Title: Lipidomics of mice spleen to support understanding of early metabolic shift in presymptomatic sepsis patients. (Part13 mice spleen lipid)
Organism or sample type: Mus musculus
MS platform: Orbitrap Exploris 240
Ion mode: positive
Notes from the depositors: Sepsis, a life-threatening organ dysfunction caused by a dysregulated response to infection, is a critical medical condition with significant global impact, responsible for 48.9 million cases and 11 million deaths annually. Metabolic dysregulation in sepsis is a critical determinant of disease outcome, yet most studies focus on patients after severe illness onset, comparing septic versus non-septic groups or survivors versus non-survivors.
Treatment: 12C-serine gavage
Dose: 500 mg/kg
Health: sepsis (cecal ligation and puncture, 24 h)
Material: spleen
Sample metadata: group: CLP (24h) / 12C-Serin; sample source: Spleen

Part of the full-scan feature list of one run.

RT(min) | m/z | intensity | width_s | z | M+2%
1.92 | 427.303 | 7.4e5 | 3 | 1 | -
1.93 | 387.311 | 6.6e5 | 4 | 1 | -
1.93 | 450.379 | 4.5e5 | 3 | 1 | -
1.94 | 224.128 | 8.9e5 | 31 | - | -
1.96 | 454.389 | 2.3e6 | 4 | 1 | -
1.96 | 314.342 | 1.3e6 | 3 | 1 | -
1.96 | 354.337 | 7.0e5 | 3 | - | -
1.96 | 584.473 | 6.8e5 | 3 | - | -
1.97 | 545.079 | 7.7e5 | 3 | - | -
1.98 | 369.200 | 1.4e6 | 3 | - | -
1.99 | 562.129 | 2.2e6 | 7 | - | -
2.00 | 504.109 | 3.2e6 | 7 | - | -
2.01 | 503.107 | 5.8e6 | 5 | - | -
2.01 | 300.062 | 4.1e6 | 5 | - | -
2.01 | 267.000 | 3.8e6 | 5 | - | -
2.01 | 229.002 | 3.6e6 | 3 | - | -
2.01 | 341.055 | 3.2e6 | 5 | - | -
2.01 | 283.030 | 2.2e6 | 6 | - | -
2.01 | 282.052 | 2.1e6 | 6 | - | -
2.01 | 581.188 | 2.0e6 | 7 | - | -
2.02 | 248.059 | 5.9e6 | 5 | - | -
2.02 | 482.324 | 5.5e6 | 4 | - | -
2.02 | 250.038 | 3.8e6 | 4 | - | -
2.02 | 301.058 | 3.6e6 | 5 | - | -
2.02 | 429.089 | 3.2e6 | 5 | - | -
2.02 | 582.237 | 3.1e6 | 4 | - | -
2.02 | 227.450 | 2.4e6 | 5 | - | -
2.02 | 430.089 | 2.4e6 | 4 | - | -
2.02 | 209.011 | 1.9e6 | 5 | - | -
2.03 | 598.221 | 6.6e6 | 8 | 1 | -
2.03 | 268.978 | 4.2e6 | 5 | - | -
2.03 | 226.042 | 3.7e6 | 4 | - | -
2.03 | 207.033 | 3.3e6 | 5 | - | -
2.03 | 227.040 | 3.1e6 | 4 | - | -
2.03 | 536.165 | 2.7e6 | 6 | - | -
2.03 | 308.026 | 1.7e6 | 5 | - | -
2.05 | 518.368 | 5.0e6 | 4 | - | -
2.05 | 574.432 | 2.1e6 | 3 | - | -
2.10 | 523.097 | 3.1e6 | 4 | - | -
2.10 | 540.123 | 2.9e6 | 4 | 1 | 32
2.10 | 524.097 | 1.7e6 | 3 | 1 | -
2.11 | 616.143 | 1.6e6 | 6 | - | -
2.11 | 598.117 | 1.5e6 | 5 | 1 | -
2.11 | 568.157 | 5.5e5 | 4 | - | -
2.12 | 282.279 | 7.7e5 | 4 | - | -
2.12 | 452.395 | 7.6e5 | 4 | - | -
2.13 | 480.157 | 9.5e5 | 9 | - | -
2.14 | 892.438 | 1.1e6 | 2 | 1 | -
2.15 | 690.141 | 1.3e6 | 3 | 1 | 35
2.15 | 483.226 | 8.5e5 | 7 | 1 | -
2.15 | 632.151 | 6.3e5 | 7 | - | -
2.15 | 897.395 | 5.5e5 | 6 | - | -
2.16 | 692.533 | 5.3e6 | 6 | - | -
2.16 | 499.189 | 4.8e5 | 7 | - | -
2.16 | 425.223 | 4.5e5 | 7 | - | -
2.17 | 415.237 | 4.5e6 | 6 | 1 | 4
2.17 | 713.512 | 2.8e6 | 4 | 1 | 11
2.17 | 680.535 | 8.9e5 | 3 | 2 | -
2.17 | 797.476 | 7.6e5 | 5 | 1 | 19
2.17 | 704.584 | 7.1e5 | 5 | - | -
2.17 | 712.515 | 6.4e5 | 4 | - | -
2.17 | 371.240 | 5.9e5 | 6 | 1 | -
2.17 | 709.505 | 5.0e5 | 6 | - | -
2.18 | 515.396 | 6.3e6 | 3 | 2 | -
2.18 | 685.578 | 3.5e6 | 6 | - | -
2.18 | 714.473 | 2.0e6 | 4 | 1 | 12
2.18 | 735.485 | 2.0e6 | 3 | 1 | 33
2.18 | 685.521 | 1.7e6 | 4 | 1 | -
2.18 | 683.544 | 1.5e6 | 4 | 1 | -
2.18 | 331.284 | 1.3e6 | 5 | 1 | -
2.18 | 762.504 | 1.2e6 | 3 | 1 | -
2.18 | 1037.772 | 1.1e6 | 3 | 1 | 19
2.18 | 685.030 | 8.4e5 | 3 | - | -
2.18 | 706.507 | 7.7e5 | 6 | - | -
2.18 | 399.259 | 6.8e5 | 5 | 1 | -
2.18 | 729.536 | 6.1e5 | 4 | 1 | 30
2.18 | 798.426 | 6.1e5 | 5 | 1 | -
2.18 | 769.472 | 5.7e5 | 4 | 1 | -
2.18 | 369.240 | 4.7e5 | 4 | - | -
2.19 | 447.099 | 3.8e6 | 5 | 1 | 33
2.19 | 313.274 | 2.2e6 | 5 | 1 | -
2.19 | 241.074 | 7.3e5 | 4 | - | -
2.19 | 431.087 | 4.7e5 | 3 | - | -
2.20 | 707.503 | 3.4e6 | 6 | 1 | -
2.20 | 690.533 | 3.0e6 | 6 | - | -
2.20 | 693.536 | 1.2e6 | 6 | 1 | -
2.20 | 373.081 | 1.1e6 | 8 | 1 | -
2.20 | 630.173 | 4.7e5 | 6 | 1 | -
2.22 | 597.116 | 2.9e6 | 4 | 1 | 40
2.23 | 614.143 | 4.8e6 | 4 | 1 | 46
2.23 | 742.636 | 1.1e6 | 5 | - | -
2.23 | 582.458 | 6.1e5 | 4 | - | -
2.23 | 408.308 | 5.9e5 | 4 | - | -
2.24 | 505.087 | 3.1e6 | 4 | 1 | 24
2.24 | 431.159 | 1.1e6 | 4 | 1 | -
2.24 | 228.196 | 8.5e5 | 4 | - | -
2.25 | 448.185 | 6.8e6 | 4 | 1 | 18
2.25 | 476.217 | 5.5e6 | 4 | 1 | 17
2.25 | 375.096 | 2.1e6 | 4 | - | -
2.25 | 431.384 | 7.5e5 | 3 | - | -
2.25 | 490.232 | 6.9e5 | 4 | 1 | -
2.25 | 459.415 | 6.6e5 | 4 | - | -
2.25 | 581.104 | 5.8e5 | 5 | 1 | -
2.25 | 347.316 | 4.4e5 | 4 | - | -
2.25 | 469.115 | 4.4e5 | 4 | 1 | -
2.26 | 576.105 | 4.9e5 | 5 | 1 | -
2.27 | 690.141 | 6.8e6 | 5 | 1 | 48
2.27 | 718.172 | 1.9e6 | 4 | 1 | 53
2.27 | 732.188 | 7.2e5 | 4 | 1 | 47
2.27 | 711.070 | 4.7e5 | 4 | 1 | -
2.28 | 568.155 | 3.2e6 | 5 | 1 | 29
2.28 | 582.172 | 7.7e5 | 6 | 1 | -
2.28 | 658.205 | 4.4e5 | 5 | - | -
2.29 | 523.097 | 6.3e6 | 6 | 1 | 35
2.29 | 561.053 | 9.8e5 | 5 | 1 | 39
2.29 | 545.079 | 7.2e5 | 5 | 1 | -
2.29 | 538.431 | 7.1e5 | 3 | 1 | -
2.30 | 521.117 | 6.1e5 | 4 | 1 | -
2.32 | 445.120 | 3.1e6 | 5 | 1 | 27
2.32 | 494.173 | 1.3e6 | 4 | 1 | 25
2.32 | 477.146 | 4.8e5 | 4 | 1 | 31
2.35 | 466.329 | 1.0e6 | 5 | 1 | -
2.35 | 874.483 | 7.5e5 | 5 | 1 | 43
2.36 | 424.415 | 1.6e6 | 5 | 1 | -
2.36 | 494.405 | 5.1e5 | 4 | 1 | -
2.37 | 704.193 | 3.6e6 | 5 | 1 | 47
2.37 | 463.131 | 3.3e6 | 6 | 1 | 26
2.37 | 480.157 | 2.8e6 | 5 | 1 | 25
2.37 | 547.083 | 1.4e6 | 5 | 1 | 25
2.37 | 415.037 | 5.4e5 | 9 | 1 | 22
2.37 | 732.225 | 5.2e5 | 5 | 1 | 55
2.38 | 760.256 | 5.9e5 | 6 | 1 | 45
2.38 | 687.166 | 4.8e5 | 5 | - | -
2.38 | 669.156 | 4.4e5 | 7 | - | -
2.39 | 466.426 | 7.4e5 | 5 | 1 | -
2.40 | 597.116 | 3.3e6 | 5 | 1 | 38
2.40 | 579.106 | 1.6e6 | 5 | 1 | 43
2.42 | 718.172 | 1.0e6 | 4 | 1 | 47
2.42 | 746.203 | 7.0e5 | 4 | 1 | 51
2.43 | 596.223 | 2.4e6 | 5 | 1 | 38
2.43 | 299.062 | 1.9e6 | 6 | - | -
2.43 | 357.049 | 1.0e6 | 4 | 1 | 18
2.43 | 224.128 | 8.4e5 | 42 | - | -
2.43 | 281.051 | 6.7e5 | 6 | - | -
2.44 | 559.131 | 2.4e6 | 4 | 1 | 33
2.44 | 575.105 | 1.7e6 | 5 | 1 | 40
2.44 | 459.416 | 7.0e5 | 5 | 1 | -
2.44 | 431.384 | 6.6e5 | 3 | 1 | -
2.44 | 228.196 | 5.8e5 | 5 | - | -
2.44 | 298.082 | 5.4e5 | 6 | - | -
2.44 | 568.192 | 5.0e5 | 5 | 1 | 31
2.47 | 484.436 | 1.2e6 | 5 | 1 | -
2.51 | 704.193 | 2.0e6 | 5 | 1 | 46
2.52 | 406.252 | 6.5e5 | 4 | 1 | -
2.53 | 405.245 | 8.6e5 | 4 | - | -
2.55 | 614.143 | 3.7e6 | 5 | 1 | 39
2.55 | 597.116 | 2.6e6 | 5 | 1 | 43
2.55 | 642.175 | 6.2e5 | 6 | 1 | 40
2.60 | 447.099 | 3.5e6 | 5 | 1 | 23
2.60 | 469.081 | 3.4e6 | 5 | 1 | 26
2.60 | 429.089 | 2.5e6 | 6 | 1 | 24
2.60 | 464.126 | 1.9e6 | 5 | 1 | 23
2.60 | 485.055 | 1.0e6 | 5 | 1 | 31
2.60 | 547.402 | 7.0e5 | 5 | 1 | 11
2.65 | 519.139 | 2.4e6 | 5 | 1 | 32
2.65 | 704.193 | 1.1e6 | 5 | - | -
2.65 | 461.115 | 5.5e5 | 5 | 1 | 20
2.66 | 410.399 | 2.0e6 | 4 | 1 | 5
2.69 | 690.141 | 1.3e6 | 4 | 1 | 47
2.74 | 530.376 | 1.1e6 | 4 | 1 | 7
2.74 | 614.179 | 1.0e6 | 5 | 1 | 36
2.74 | 457.287 | 5.7e5 | 4 | 1 | -
2.80 | 559.132 | 7.1e5 | 5 | 1 | 34
2.80 | 575.106 | 6.0e5 | 5 | 1 | 37
2.80 | 431.363 | 5.9e5 | 5 | 1 | -
2.82 | 415.342 | 4.8e5 | 5 | 1 | -
2.82 | 455.334 | 4.6e5 | 5 | 1 | -
2.85 | 614.142 | 1.4e6 | 3 | - | -
2.85 | 615.143 | 9.1e5 | 3 | - | -
2.87 | 764.159 | 7.0e5 | 3 | 1 | 49
2.87 | 616.141 | 6.0e5 | 3 | - | -
2.90 | 652.124 | 4.4e6 | 8 | 1 | -
2.92 | 227.022 | 5.0e6 | 6 | - | -
2.92 | 207.033 | 4.7e6 | 7 | - | -
2.92 | 577.125 | 4.4e6 | 5 | - | -
2.92 | 375.096 | 3.7e6 | 7 | - | -
2.92 | 315.093 | 3.0e6 | 8 | - | -
2.92 | 643.211 | 3.0e6 | 9 | - | -
2.92 | 227.040 | 2.6e6 | 5 | - | -
2.93 | 281.052 | 5.0e6 | 5 | - | -
2.93 | 449.116 | 3.8e6 | 5 | - | -
2.93 | 685.258 | 3.6e6 | 9 | - | -
2.93 | 227.451 | 3.5e6 | 5 | - | -
2.93 | 248.059 | 3.3e6 | 5 | - | -
2.94 | 268.978 | 5.0e6 | 5 | - | -
2.94 | 359.029 | 4.7e6 | 7 | - | -
2.94 | 655.207 | 2.5e6 | 7 | - | -
2.94 | 672.204 | 2.0e6 | 8 | - | -
2.96 | 644.208 | 2.8e6 | 8 | - | -
2.97 | 684.258 | 6.1e6 | 9 | - | -
